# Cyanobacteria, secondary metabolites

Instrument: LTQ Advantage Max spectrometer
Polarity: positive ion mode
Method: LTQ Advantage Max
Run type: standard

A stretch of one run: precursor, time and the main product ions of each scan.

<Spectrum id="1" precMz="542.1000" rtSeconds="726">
<mzs>293.850 294.743 295.703 301.875 304.136 307.201 316.198 318.053 323.154 336.086 368.104 396.797 405.949 436.903 438.026 461.233 468.252 484.342 495.425 505.696 506.531 509.110 523.253 524.308 525.610</mzs>
<intensities>148 40 171 344 38 115 193 74 46 31 463 77 115 156 87 40 201 316 443 86 632 159 999 275 91</intensities>
</Spectrum>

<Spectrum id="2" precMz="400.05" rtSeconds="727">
<mzs>154.032 181.895 295.114 295.801 316.129</mzs>
<intensities>290 999 96 905 561</intensities>
</Spectrum>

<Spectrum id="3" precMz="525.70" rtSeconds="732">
<mzs>170.184 265.910 275.325 277.139 278.322 291.851 292.997 300.279 303.790 305.848 307.039 308.148 315.792 316.982 318.080 319.146 379.235 384.191 388.660 405.225 421.115 421.938 428.939 434.670 439.273 452.211 467.976 472.253 481.948 487.684 507.371 508.423</mzs>
<intensities>159 132 150 999 510 280 57 116 187 542 111 159 55 97 395 252 65 179 335 31 228 135 51 97 41 685 686 241 32 50 312 92</intensities>
</Spectrum>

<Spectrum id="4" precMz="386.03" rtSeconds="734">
<mzs>139.851 154.027 167.064 167.809 181.815 258.080 281.028 281.812 295.692 302.283 313.921 330.152 340.935 345.094 353.687 368.329 377.905</mzs>
<intensities>195 208 31 792 491 46 338 999 440 278 42 80 37 51 204 98 66</intensities>
</Spectrum>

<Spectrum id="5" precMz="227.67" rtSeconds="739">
<mzs>91.042 97.036 112.892 117.048 135.169 146.156 158.996 160.074 168.110 180.846 182.128 185.984 193.168 198.943 200.067 209.053 209.996 210.944</mzs>
<intensities>81 32 32 35 34 38 208 36 215 78 157 65 60 209 83 999 67 36</intensities>
</Spectrum>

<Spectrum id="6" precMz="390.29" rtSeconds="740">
<mzs>263.123 266.054 303.983 331.182 337.801 344.178 345.229 372.246 380.712</mzs>
<intensities>258 230 206 197 663 75 320 999 128</intensities>
</Spectrum>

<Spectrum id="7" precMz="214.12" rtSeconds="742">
<mzs>130.014 141.060 153.949 157.854 182.045 195.980</mzs>
<intensities>523 65 84 999 477 35</intensities>
</Spectrum>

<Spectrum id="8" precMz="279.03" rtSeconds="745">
<mzs>117.156 146.141 149.155 167.075 201.131 204.088 204.792 219.054 223.179 242.906 249.822 250.855</mzs>
<intensities>33 38 365 76 36 196 999 299 45 73 33 88</intensities>
</Spectrum>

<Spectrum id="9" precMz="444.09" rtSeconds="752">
<mzs>197.997 225.235 226.025 316.167 339.087 339.938 370.122 400.101 426.296</mzs>
<intensities>62 50 218 999 35 111 36 39 158</intensities>
</Spectrum>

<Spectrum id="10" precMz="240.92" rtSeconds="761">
<mzs>96.986 143.182 169.934 180.213 181.027 193.945 198.084 209.218 217.790 221.920 223.160</mzs>
<intensities>64 119 71 999 116 176 126 40 73 48 116</intensities>
</Spectrum>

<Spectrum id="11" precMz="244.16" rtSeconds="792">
<mzs>108.008 116.115 138.859 142.088 171.844 200.184 216.079 226.111 237.858</mzs>
<intensities>71 146 410 294 49 157 152 999 120</intensities>
</Spectrum>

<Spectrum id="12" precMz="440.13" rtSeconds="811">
<mzs>176.161 241.104 338.139 393.951 395.031 422.204</mzs>
<intensities>40 226 237 293 31 999</intensities>
</Spectrum>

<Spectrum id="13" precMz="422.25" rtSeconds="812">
<mzs>138.022 222.034 223.063 241.037 336.141 338.184 339.124 376.259</mzs>
<intensities>75 999 110 115 662 795 116 81</intensities>
</Spectrum>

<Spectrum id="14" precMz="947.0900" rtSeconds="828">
<mzs>799.483 809.107 817.342 887.324 929.456</mzs>
<intensities>434 280 340 49 999</intensities>
</Spectrum>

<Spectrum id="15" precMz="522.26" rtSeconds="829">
<mzs>189.237 207.148 276.173 303.375 304.079 314.061 316.171 418.142</mzs>
<intensities>32 46 999 33 226 85 454 74</intensities>
</Spectrum>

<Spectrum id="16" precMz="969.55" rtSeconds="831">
<mzs>313.215 384.294 465.188 466.352 483.348 484.436 485.405 509.205 527.305 528.343 564.255 565.488 580.440 590.188 607.484 608.383 624.355 625.482 635.222 642.353 643.458 651.271 652.393 679.202 739.450 740.389 756.425 879.395 880.304 907.487 908.430 924.918 925.527 926.490 951.438 952.451</mzs>
<intensities>85 144 410 127 360 36 75 164 846 222 221 37 118 42 104 62 288 102 42 284 70 268 104 78 144 59 79 90 41 46 43 82 999 547 798 427</intensities>
</Spectrum>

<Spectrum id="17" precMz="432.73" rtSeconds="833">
<mzs>158.882 163.810 201.029 225.801 241.008 260.093 263.198 289.770 292.113 295.365 303.238 304.068 308.905 310.679 317.866 323.159 335.029 336.361 340.259 341.038 347.880 353.314 354.112 358.669 372.177 387.058 400.673 401.369 414.164 415.139</mzs>
<intensities>61 180 112 43 72 72 153 79 68 88 155 192 40 59 435 158 120 110 284 410 52 326 128 115 288 99 999 685 89 425</intensities>
</Spectrum>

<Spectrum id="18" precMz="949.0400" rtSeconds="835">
<mzs>320.965 424.422 568.981 587.288 591.800 606.441 636.352 638.750 640.222 657.447 800.566 801.511 817.968 819.191 930.113</mzs>
<intensities>91 120 135 144 54 248 82 905 377 219 136 86 89 999 692</intensities>
</Spectrum>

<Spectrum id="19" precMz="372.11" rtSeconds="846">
<mzs>125.985 153.911 259.181 267.303 267.925 339.886 354.031</mzs>
<intensities>193 999 115 172 820 117 51</intensities>
</Spectrum>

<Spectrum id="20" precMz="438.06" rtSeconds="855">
<mzs>175.956 241.133 338.243 393.838</mzs>
<intensities>47 224 228 999</intensities>
</Spectrum>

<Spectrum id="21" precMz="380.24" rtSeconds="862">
<mzs>162.109 180.058 223.163 294.089 295.049</mzs>
<intensities>72 866 53 999 109</intensities>
</Spectrum>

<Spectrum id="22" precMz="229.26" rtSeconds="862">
<mzs>105.000 108.074 130.104 134.094 151.128 161.070 170.205 173.078 187.891 194.115 211.163 212.170 214.054</mzs>
<intensities>46 116 132 32 123 70 31 59 47 999 758 773 34</intensities>
</Spectrum>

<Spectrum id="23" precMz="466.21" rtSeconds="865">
<mzs>176.146 241.097 266.186 338.125 339.131 380.229 393.951 448.186</mzs>
<intensities>93 282 104 999 34 70 66 61</intensities>
</Spectrum>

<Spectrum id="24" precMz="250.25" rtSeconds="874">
<mzs>137.081 166.089 194.195 213.206 216.130 217.977 222.275 232.124 237.727</mzs>
<intensities>182 131 439 363 918 916 661 999 87</intensities>
</Spectrum>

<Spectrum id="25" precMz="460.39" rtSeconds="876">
<mzs>197.879 198.969 230.845 242.147 260.204 272.230 316.177 318.198 324.179 339.939 345.395 346.876 354.417 360.142 368.178 386.677 388.215 392.431 399.992 402.823 414.038 424.896 428.309 442.087 443.157</mzs>
<intensities>72 305 53 165 54 134 464 107 95 38 85 85 78 53 89 124 34 129 999 290 141 106 65 345 576</intensities>
</Spectrum>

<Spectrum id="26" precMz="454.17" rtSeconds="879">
<mzs>176.086 241.107 338.216 393.883 422.182</mzs>
<intensities>71 204 263 217 999</intensities>
</Spectrum>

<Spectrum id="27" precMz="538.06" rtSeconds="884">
<mzs>166.861 180.148 182.200 194.191 209.956 223.166 274.258 289.965 291.317 292.090 314.147 316.249 318.253 319.177 319.959 358.215 397.873 433.016 433.819 465.050 503.376 504.751 505.919 519.315 520.188 521.039 528.624</mzs>
<intensities>31 62 32 68 70 141 267 131 511 999 596 397 124 703 982 35 41 282 625 40 34 136 85 77 638 82 84</intensities>
</Spectrum>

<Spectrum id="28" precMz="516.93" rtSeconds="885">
<mzs>232.261 250.290 336.775 373.061 379.796 381.266 393.119 426.840 428.326 435.823 439.326 443.436 444.218 445.541 499.488 500.205 507.345</mzs>
<intensities>261 349 74 337 666 171 377 999 185 373 57 279 735 171 664 502 946</intensities>
</Spectrum>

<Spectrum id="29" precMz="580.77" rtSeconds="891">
<mzs>241.306 276.994 302.043 334.709 339.289 340.397 353.973 363.271 368.235 404.734 443.882 444.812 449.951 453.433 454.888 464.349 479.179 484.506 514.414 515.372 516.397 519.199 520.372 523.106 523.760 526.826 562.395 563.513 571.592</mzs>
<intensities>36 148 108 87 34 36 45 111 91 191 310 160 48 276 54 208 110 86 255 195 441 113 38 999 111 65 317 110 539</intensities>
</Spectrum>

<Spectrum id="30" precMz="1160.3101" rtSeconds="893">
<mzs>795.167 813.325 866.305 884.258 1027.351 1045.331 1142.289 1143.372</mzs>
<intensities>59 112 391 234 83 999 169 92</intensities>
</Spectrum>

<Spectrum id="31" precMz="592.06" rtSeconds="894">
<mzs>453.914 520.474 534.426</mzs>
<intensities>102 80 999</intensities>
</Spectrum>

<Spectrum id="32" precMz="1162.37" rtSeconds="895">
<mzs>795.478 796.378 813.235 814.261 866.265 867.333 868.328 884.415 885.349 886.405 1028.308 1029.280 1045.704 1046.396 1047.401 1143.422 1144.394</mzs>
<intensities>34 35 32 91 140 382 41 130 263 31 55 54 295 999 130 140 80</intensities>
</Spectrum>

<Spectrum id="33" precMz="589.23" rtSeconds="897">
<mzs>514.738 523.656 524.327 524.974</mzs>
<intensities>335 999 302 60</intensities>
</Spectrum>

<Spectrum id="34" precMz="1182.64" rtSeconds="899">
<mzs>565.427 595.420 610.253 628.451 692.446 693.470 862.379 865.223 878.478 906.420 924.411 925.416 937.586 938.635 979.416 1023.393 1024.410 1037.523 1038.457 1049.549 1055.472 1056.339 1067.530 1068.637 1085.423 1086.432 1138.414 1139.409 1164.451 1165.556 1166.454</mzs>
<intensities>37 42 136 51 231 40 32 46 80 108 255 82 120 30 42 156 91 37 45 37 580 166 869 97 387 200 194 147 999 623 78</intensities>
</Spectrum>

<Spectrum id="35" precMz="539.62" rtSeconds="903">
<mzs>195.124 223.187 224.099 226.275 253.234 262.319 274.338 275.148 281.324 292.259 293.049 302.975 310.312 314.192 315.266 316.230 317.061 320.082 320.994 322.162 370.993 398.673 407.291 426.948 433.476 435.205 436.158 437.303 446.236 450.700 453.952 465.286 495.948 521.242 521.940 522.562</mzs>
<intensities>47 113 173 47 40 35 49 71 89 570 437 46 97 488 332 143 135 807 999 92 107 87 46 47 57 280 127 71 127 100 61 36 37 945 130 80</intensities>
</Spectrum>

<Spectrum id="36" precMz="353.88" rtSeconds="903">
<mzs>121.022 134.872 137.131 145.176 164.214 165.013 167.154 175.161 181.172 222.937 223.776 235.936 250.932 252.858 265.041 266.048 275.052 279.170 282.346 292.081 293.097 295.202 307.184 310.054 313.206 322.080 325.114 335.408 336.329 337.286</mzs>
<intensities>105 58 89 51 113 57 52 318 51 164 61 91 38 35 188 227 92 138 211 77 354 63 38 169 67 144 207 563 999 56</intensities>
</Spectrum>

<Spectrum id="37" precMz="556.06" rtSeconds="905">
<mzs>315.103 316.097 317.187 318.312 335.946 336.913 450.878 536.464 537.192 538.230</mzs>
<intensities>35 277 308 45 36 45 47 94 999 206</intensities>
</Spectrum>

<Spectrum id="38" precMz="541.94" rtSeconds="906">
<mzs>251.272 281.122 284.197 294.307 294.961 302.164 303.280 308.931 316.378 318.109 320.747 322.018 336.684 348.753 371.002 397.328 399.418 410.999 413.075 425.835 436.702 437.900 441.311 450.929 455.937 468.331 469.918 481.443 495.703 508.837 513.082 514.400 523.305 524.302</mzs>
<intensities>44 68 64 109 43 110 97 86 92 31 72 65 250 76 40 306 148 50 161 199 69 85 69 56 53 120 60 82 118 122 188 36 999 198</intensities>
</Spectrum>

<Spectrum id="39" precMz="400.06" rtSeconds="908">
<mzs>154.141 182.087 295.724 316.187 367.731</mzs>
<intensities>221 736 999 503 171</intensities>
</Spectrum>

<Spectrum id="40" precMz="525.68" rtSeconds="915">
<mzs>223.222 276.222 278.208 279.124 291.689 306.148 307.236 311.848 316.084 319.675 321.203 328.153 362.747 373.322 379.347 380.387 398.324 403.799 412.768 420.492 421.150 429.368 439.194 448.370 451.988 461.504 463.350 489.252 490.521 495.468 498.293 502.375 506.751 508.231 516.152 517.038</mzs>
<intensities>534 599 999 109 92 398 173 141 81 196 219 96 168 144 107 134 96 121 307 237 344 254 215 76 295 132 197 97 130 169 264 131 869 849 619 259</intensities>
</Spectrum>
